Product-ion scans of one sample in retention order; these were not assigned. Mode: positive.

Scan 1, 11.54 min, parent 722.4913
551.3285 999
607.3911 871
495.2668 823
663.4543 666
685.4349 430
608.3955 403
552.3319 354
496.2703 298
664.4575 285
439.2052 157
686.4391 105
609.3988 75
553.3385 66
665.4600 59

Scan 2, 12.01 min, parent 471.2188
123.0422 999
209.0813 534
181.0851 481
193.0845 341
179.1048 314
197.0785 283
123.0809 248
267.1212 242
137.0575 238
207.0991 230
251.1278 230
163.0761 220
195.1014 188
237.1118 186

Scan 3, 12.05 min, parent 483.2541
123.0420 999
237.1098 856
209.0787 627
195.1003 501
223.0950 467
181.0838 430
123.0813 405
481.2422 400
179.0687 364
197.0797 347
235.1293 329
295.1502 328
251.1236 307
137.0580 298

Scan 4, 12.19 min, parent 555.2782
123.0427 999
237.1105 773
181.0835 701
267.1229 594
197.0793 559
311.1475 494
295.1169 449
295.1520 391
223.0921 389
251.1251 386
235.1289 363
137.0569 358
239.0892 351
195.0981 348

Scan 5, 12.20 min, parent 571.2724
123.0418 999
137.0584 491
237.1109 489
181.0842 462
267.1204 455
209.0791 450
197.0792 438
329.1572 430
295.1536 357
193.0829 333
179.0678 331
311.1473 288
195.1014 263
369.1873 242

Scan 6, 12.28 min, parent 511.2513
123.0414 999
237.1091 602
181.0830 550
209.0786 549
267.1228 505
193.0843 479
251.1238 373
137.0587 341
195.0986 341
295.1534 323
223.0929 309
253.1042 309
509.2591 305
197.0794 254

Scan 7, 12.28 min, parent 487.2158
209.0794 999
123.0428 943
197.0781 536
137.0566 378
223.0947 360
181.0852 332
267.1199 283
237.1091 223
193.0845 196
195.1000 185
179.0699 173
283.1149 173
253.1082 172
265.1071 171

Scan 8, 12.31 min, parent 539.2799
123.0429 999
237.1097 762
282.2812 724
209.0802 694
295.1506 586
181.0847 521
195.1004 493
267.1223 488
295.1154 463
537.2574 454
277.1413 412
539.2783 396
179.0684 394
223.0943 375

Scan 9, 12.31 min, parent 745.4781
619.4702 999
148.9973 857
745.4780 799
123.0420 487
620.4736 424
237.1097 344
197.0802 294
597.4878 273
137.0580 266
195.0995 256
209.0765 249
181.0823 221
385.1860 192
193.0843 170

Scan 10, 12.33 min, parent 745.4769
148.9976 999
745.4770 725
619.4666 643
620.4738 370
123.0415 302
137.0591 258
385.1845 250
197.0794 228
209.0795 213
597.4852 182
267.1207 151
181.0850 150
211.0942 149
369.1888 144

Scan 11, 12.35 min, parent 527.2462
123.0428 999
209.0787 858
267.1224 542
237.1102 535
181.0840 530
223.0945 429
137.0585 419
193.0841 375
283.1167 355
197.0779 330
323.1474 327
265.1049 312
179.0701 288
295.1484 238

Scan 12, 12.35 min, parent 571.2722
123.0433 999
137.0577 850
181.0842 691
295.1515 541
237.1087 522
195.0997 452
329.1601 443
197.0791 410
209.0791 400
165.0535 378
267.1220 363
235.1300 354
253.1059 346
211.0941 340

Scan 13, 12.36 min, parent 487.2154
209.0794 999
123.0419 822
197.0786 480
283.1158 368
137.0581 338
181.0845 338
267.1216 309
223.0937 259
195.0993 251
255.1220 235
121.0629 234
251.1262 229
165.0535 218
237.1083 199

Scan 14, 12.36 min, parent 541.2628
123.0419 999
237.1104 739
209.0786 568
181.0836 457
197.0788 449
311.1474 416
267.1206 409
137.0579 377
295.1175 371
193.0820 349
195.0982 336
279.1194 332
223.0946 322
295.1517 309

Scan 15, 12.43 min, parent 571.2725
123.0421 999
209.0783 703
237.1114 638
197.0790 627
181.0849 551
329.1579 475
193.0841 445
267.1220 445
295.1503 436
311.1459 432
137.0565 389
179.0694 386
195.0981 374
255.1216 370

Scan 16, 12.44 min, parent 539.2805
123.0417 999
237.1100 666
195.0990 496
193.0836 491
295.1159 486
181.0850 475
295.1525 463
209.0786 461
251.1264 412
267.1212 385
539.2858 380
537.2505 363
282.2801 329
223.0952 322

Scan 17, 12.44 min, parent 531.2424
123.0419 999
197.0781 739
137.0568 526
181.0842 477
209.0789 443
193.0850 422
271.1157 405
195.0998 351
179.0678 343
267.1198 283
529.4122 243
251.1253 238
235.1283 235
529.4582 233

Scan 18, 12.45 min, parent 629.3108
329.1562 999
123.0414 888
209.0792 622
197.0790 585
295.1522 510
137.0578 499
181.0848 476
237.1083 459
323.1463 448
311.1469 434
327.1409 380
195.0998 377
255.1237 329
325.1637 326

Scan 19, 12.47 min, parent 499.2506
123.0416 999
237.1106 690
223.0946 533
137.0582 487
181.0832 474
179.0673 416
209.0800 414
193.0840 375
235.1301 360
267.1194 321
195.1001 319
295.1522 311
179.1034 306
197.0793 305

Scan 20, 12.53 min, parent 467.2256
123.0424 999
237.1107 685
465.2433 488
209.0784 442
223.0947 422
193.0827 353
235.1323 334
181.0837 315
277.1402 289
165.0522 260
267.1216 251
279.1209 237
177.0874 232
467.2293 232

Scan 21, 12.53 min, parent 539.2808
123.0423 999
237.1107 595
181.0855 573
295.1535 528
193.0848 517
537.2598 462
195.0996 462
223.0948 419
209.0775 387
295.1151 385
137.0573 385
235.1314 339
282.2791 313
279.1209 297

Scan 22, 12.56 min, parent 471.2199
209.0790 999
123.0419 881
223.0949 473
197.0797 443
193.0835 418
237.1105 413
181.0839 396
267.1206 331
137.0582 311
195.0987 311
283.1116 276
471.2161 230
207.1003 229
163.0733 226

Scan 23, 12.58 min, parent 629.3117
123.0422 999
329.1582 657
209.0780 542
237.1106 460
197.0777 456
341.1579 443
137.0588 391
181.0848 324
195.1000 323
211.0943 270
325.1616 269
255.1197 267
235.1317 253
311.1454 246

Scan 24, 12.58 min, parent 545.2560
123.0426 999
209.0792 841
197.0803 648
181.0850 535
283.1143 527
543.4373 390
195.0983 384
223.0939 366
193.0856 337
267.1216 324
271.1176 261
265.1049 261
235.1300 255
137.0589 252

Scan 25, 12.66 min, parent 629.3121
123.0421 999
329.1579 632
323.1470 619
137.0577 612
237.1116 592
195.0990 545
197.0775 493
253.1046 418
209.0788 392
181.0844 388
341.1547 383
295.1524 378
193.0856 377
255.1215 361

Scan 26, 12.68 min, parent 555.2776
123.0423 999
237.1096 670
197.0786 485
137.0580 461
195.0988 459
193.0834 458
181.0836 456
209.0783 455
311.1475 453
179.0697 432
251.1267 410
293.1369 373
295.1518 358
235.1290 346

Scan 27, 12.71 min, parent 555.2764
237.1106 999
123.0418 963
137.0577 616
181.0830 563
197.0789 491
311.1488 406
193.0834 402
209.0788 370
267.1206 362
195.0992 360
251.1249 328
295.1505 326
223.0935 321
179.0697 308

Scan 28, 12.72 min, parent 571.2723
123.0419 999
237.1113 866
197.0784 720
209.0785 695
137.0585 615
181.0848 599
267.1195 469
223.0949 467
311.1473 462
195.0999 397
179.0693 393
329.1570 373
295.1516 340
251.1256 335

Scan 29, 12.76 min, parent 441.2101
123.0422 999
237.1101 626
209.0787 523
193.0835 428
251.1254 355
179.0686 337
197.0790 327
137.0565 325
181.0841 318
295.1528 295
195.0987 284
439.2306 277
179.1038 260
311.1448 255

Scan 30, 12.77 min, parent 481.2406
237.1096 999
123.0424 990
181.0839 553
251.1267 473
235.1300 463
193.0847 460
179.0682 442
295.1532 417
137.0574 402
479.2231 392
479.2648 353
195.0986 347
221.1151 334
197.0770 332

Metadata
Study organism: Homo sapiens
Mass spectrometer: maXis
Preparation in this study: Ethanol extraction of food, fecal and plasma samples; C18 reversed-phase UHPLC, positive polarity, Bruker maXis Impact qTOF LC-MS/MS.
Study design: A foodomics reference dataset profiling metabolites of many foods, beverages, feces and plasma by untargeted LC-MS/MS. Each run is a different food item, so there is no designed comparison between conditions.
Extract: ethanol
Method: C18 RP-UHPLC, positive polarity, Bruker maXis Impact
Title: CIAO C18-LC-MS/MS Positive Polarity
Keywords: fecal, plasma, food
Repository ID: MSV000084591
